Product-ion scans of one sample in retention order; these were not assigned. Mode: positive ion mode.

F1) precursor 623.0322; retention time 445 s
BEGIN PEAKS
289.9470	8
329.9602	8
331.9504	11
351.9572	10
373.9639	7
393.9688	34
413.9739	21
415.9701	17
455.9885	21
457.9813	8
475.9903	22
477.9840	45
478.9862	9
540.0042	85
541.0129	19
558.0184	44
559.0134	8
623.0330	100
END PEAKS

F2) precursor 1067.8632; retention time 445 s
BEGIN PEAKS
124.9959	6
184.0296	8
184.0736	100
185.0765	10
666.4313	5
667.4465	5
668.5063	6
703.5541	10
705.5782	20
706.6008	6
725.4713	5
725.5546	40
726.5486	16
727.4730	6
727.5625	20
728.5624	14
729.5709	7
793.5527	6
END PEAKS

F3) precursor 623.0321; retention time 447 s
BEGIN PEAKS
289.9437	11
331.9489	20
351.9547	9
353.9601	8
373.9533	6
393.9676	26
413.9786	18
415.9700	16
455.9859	21
457.9883	7
475.9985	17
477.9900	37
478.9817	7
540.0052	100
541.0106	10
558.0206	34
559.0175	7
623.0316	87
END PEAKS

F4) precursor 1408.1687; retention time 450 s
BEGIN PEAKS
184.0108	3
184.0745	100
185.0711	7
668.4883	2
703.5748	14
704.5718	8
705.4567	2
705.5222	4
705.5908	15
706.5875	6
707.5968	3
725.5540	8
726.5411	3
727.5697	7
728.5756	4
886.6461	2
1408.1611	4
END PEAKS

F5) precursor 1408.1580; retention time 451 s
BEGIN PEAKS
104.0901	3
104.1075	4
184.0735	100
185.0765	6
703.5620	12
704.5798	9
705.4805	2
705.5900	16
706.5506	3
706.5892	5
707.5832	2
725.5171	4
725.5759	3
726.5693	3
727.5516	4
727.5882	5
886.6441	3
1408.1516	4
END PEAKS

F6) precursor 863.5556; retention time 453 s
BEGIN PEAKS
146.9859	9
164.9893	4
184.0735	100
185.0772	9
542.4878	7
543.4955	10
544.4406	5
544.5008	13
666.4171	5
666.4815	9
667.4765	5
668.4886	18
669.4952	7
725.4987	4
725.5601	10
726.5480	4
727.5884	19
728.5567	4
END PEAKS

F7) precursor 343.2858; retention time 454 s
BEGIN PEAKS
121.1040	3
125.0033	12
184.0728	100
185.0795	6
256.2628	4
264.1426	3
264.2668	75
265.2439	3
265.2735	13
END PEAKS

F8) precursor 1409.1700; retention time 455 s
BEGIN PEAKS
184.0737	100
185.0800	10
198.0918	4
668.4934	3
685.5542	3
703.4785	4
703.5791	12
704.5699	5
705.5909	19
706.5327	4
706.5882	13
725.4927	3
725.5626	7
727.5247	3
727.5820	8
888.6781	3
1407.1721	3
1409.1586	4
END PEAKS

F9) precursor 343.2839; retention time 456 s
BEGIN PEAKS
125.0031	4
151.1482	3
183.9751	3
184.0324	5
184.0740	100
185.0824	4
257.2641	4
264.2654	52
265.2742	23
END PEAKS

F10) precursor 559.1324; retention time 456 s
BEGIN PEAKS
305.0216	4
559.1301	100
END PEAKS

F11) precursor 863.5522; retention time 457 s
BEGIN PEAKS
184.0740	100
185.0724	6
522.5266	4
542.4919	14
543.4920	9
544.5049	11
545.5131	5
666.4077	6
666.4866	16
667.4755	8
668.4957	22
669.4903	9
725.4723	5
725.5590	17
726.5444	9
727.5760	20
728.5354	5
728.6083	4
END PEAKS

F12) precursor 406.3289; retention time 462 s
BEGIN PEAKS
135.0055	5
138.1325	5
163.1517	4
184.0732	100
185.0469	4
264.2645	25
265.2592	11
360.2925	5
END PEAKS

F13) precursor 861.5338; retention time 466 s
BEGIN PEAKS
114.0693	3
184.0745	100
185.0773	4
270.9745	3
542.4701	5
666.4082	5
666.4666	6
666.5109	6
668.3998	3
668.4990	6
669.4857	4
696.6817	3
725.5560	22
726.5503	8
727.5635	25
728.5810	8
729.5259	3
729.5743	4
END PEAKS

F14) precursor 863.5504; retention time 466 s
BEGIN PEAKS
146.9851	10
184.0401	10
184.0746	100
542.4805	10
543.4865	6
544.4942	11
556.5106	4
557.5095	4
666.3939	9
666.4817	12
667.4915	11
668.4819	9
668.5123	8
669.4877	7
725.4672	4
725.5557	10
726.5915	4
727.5693	19
END PEAKS

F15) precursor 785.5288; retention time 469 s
BEGIN PEAKS
126.0282	4
146.9856	10
184.0731	100
280.2551	3
319.2411	3
542.4864	17
543.4963	4
544.4965	12
666.4769	14
667.4514	4
667.4930	4
668.4990	17
669.5029	5
725.5600	9
726.5643	10
727.5663	11
728.5128	3
728.5582	7
END PEAKS

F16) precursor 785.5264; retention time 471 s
BEGIN PEAKS
104.1127	3
146.9807	11
184.0757	100
185.0802	8
542.4822	10
543.5020	6
544.4592	5
544.5145	8
666.4861	12
668.4968	11
669.5032	3
725.5497	11
726.5234	4
726.5615	4
727.5711	10
728.4891	3
728.5439	6
728.5933	3
END PEAKS

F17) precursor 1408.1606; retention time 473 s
BEGIN PEAKS
104.1079	6
184.0740	100
185.0805	6
186.0773	6
666.4777	8
703.5009	6
703.5735	11
704.5604	6
704.5976	7
705.5154	6
705.5777	13
706.5976	6
725.5580	11
726.5468	9
727.5745	13
728.5742	9
739.5585	5
740.5919	4
END PEAKS

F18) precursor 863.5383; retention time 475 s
BEGIN PEAKS
146.9826	9
184.0353	6
184.0733	100
185.0747	8
270.9716	4
542.4901	7
543.5018	5
544.4969	14
545.4809	5
666.4816	11
668.5023	20
669.5215	4
725.5452	12
726.4973	5
726.5562	5
727.5535	10
728.5915	5
739.5686	4
END PEAKS

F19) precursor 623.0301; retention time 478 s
BEGIN PEAKS
289.9464	9
292.9200	10
331.9543	11
351.9581	14
391.9717	10
393.9694	26
413.9776	11
415.9713	23
455.9791	29
475.9912	22
477.9883	35
478.9877	8
539.9056	8
540.0083	96
541.0057	15
558.0240	31
559.0252	8
623.0318	100
END PEAKS

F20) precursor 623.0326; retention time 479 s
BEGIN PEAKS
287.9535	7
289.9484	8
290.9290	7
331.9539	12
349.9735	7
393.9680	29
395.9704	9
413.9782	14
415.9778	11
455.9903	28
457.9864	7
475.9983	21
477.9909	48
478.9919	7
540.0053	100
540.9980	12
558.0144	31
623.0319	86
END PEAKS

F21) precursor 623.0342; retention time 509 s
BEGIN PEAKS
287.9494	11
289.9431	15
290.9312	11
309.9542	9
331.9545	20
351.9598	12
393.9737	26
413.9804	17
415.9717	22
455.9853	28
457.9901	8
475.9909	31
477.9872	38
478.9828	9
540.0045	100
541.0094	18
558.0135	34
623.0319	97
END PEAKS

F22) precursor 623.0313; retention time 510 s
BEGIN PEAKS
287.9469	9
289.9458	12
290.9256	10
329.9528	8
333.9522	11
351.9608	16
393.9658	27
413.9837	22
415.9667	16
455.9824	21
457.9734	7
475.9898	26
477.9877	32
478.9930	7
540.0055	100
540.9971	12
558.0151	27
623.0288	93
END PEAKS

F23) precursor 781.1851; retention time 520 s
BEGIN PEAKS
146.9862	13
158.9646	6
176.9923	7
184.0727	27
200.9486	8
216.9295	6
218.9106	5
226.9146	5
226.9468	14
244.9864	6
306.8540	6
336.8181	6
355.0754	6
363.3801	5
393.0050	7
542.4944	8
725.5302	13
781.1785	100
END PEAKS

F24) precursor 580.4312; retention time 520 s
BEGIN PEAKS
184.8604	9
184.8886	7
216.9138	6
221.0636	5
242.8489	5
272.0794	5
276.1931	20
298.1817	15
387.1653	5
580.4346	100
END PEAKS

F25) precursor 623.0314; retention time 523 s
BEGIN PEAKS
289.9418	10
309.9569	10
331.9450	19
351.9553	19
373.9601	11
393.9028	10
393.9658	37
413.9808	20
415.9778	14
455.9856	14
457.9880	10
475.9986	35
477.9886	66
479.0067	11
540.0002	100
540.9775	15
558.0205	48
623.0356	100
END PEAKS

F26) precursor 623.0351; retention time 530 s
BEGIN PEAKS
158.9662	13
284.8089	8
287.9499	8
289.9463	11
331.9529	11
351.9675	9
393.9714	27
395.9680	8
413.9784	13
415.9772	11
455.9677	12
455.9957	17
475.9896	22
477.9902	40
540.0078	69
540.9994	11
558.0185	30
623.0325	100
END PEAKS

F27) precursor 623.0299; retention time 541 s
BEGIN PEAKS
158.9643	12
216.9169	20
226.9482	12
290.9316	14
331.9561	14
333.9469	13
340.3597	20
351.9526	12
353.9542	16
393.9714	22
413.9740	20
415.9684	26
455.9903	10
475.9915	23
477.9821	53
540.0007	95
558.0195	26
623.0305	100
END PEAKS

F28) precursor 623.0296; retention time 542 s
BEGIN PEAKS
158.9669	25
200.9484	10
216.9272	12
226.9511	22
269.9300	11
291.9352	11
331.9628	10
393.9684	21
394.9662	9
413.9664	17
415.9612	13
455.9936	18
457.9909	10
475.9924	17
477.9906	27
540.0071	79
558.0125	19
623.0282	100
END PEAKS

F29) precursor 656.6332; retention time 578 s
BEGIN PEAKS
135.0020	8
158.9687	11
162.0405	5
174.0533	5
175.0445	7
200.9560	11
216.8862	6
216.9230	12
218.8575	6
218.9229	5
226.9533	20
252.8701	5
256.9083	5
270.9819	6
315.0218	5
324.8938	5
438.9365	5
656.6352	100
END PEAKS

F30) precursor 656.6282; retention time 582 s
BEGIN PEAKS
135.0052	5
148.9971	3
158.9656	8
162.0432	3
200.9560	9
216.9220	12
218.9194	6
226.9503	14
256.9586	4
416.0107	3
586.3300	3
656.6304	100
END PEAKS

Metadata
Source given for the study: animalia
Instrument: maXis
Preparation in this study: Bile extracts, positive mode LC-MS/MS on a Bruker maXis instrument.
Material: bile
Method: positive mode LC-MS/MS, maXis
Project: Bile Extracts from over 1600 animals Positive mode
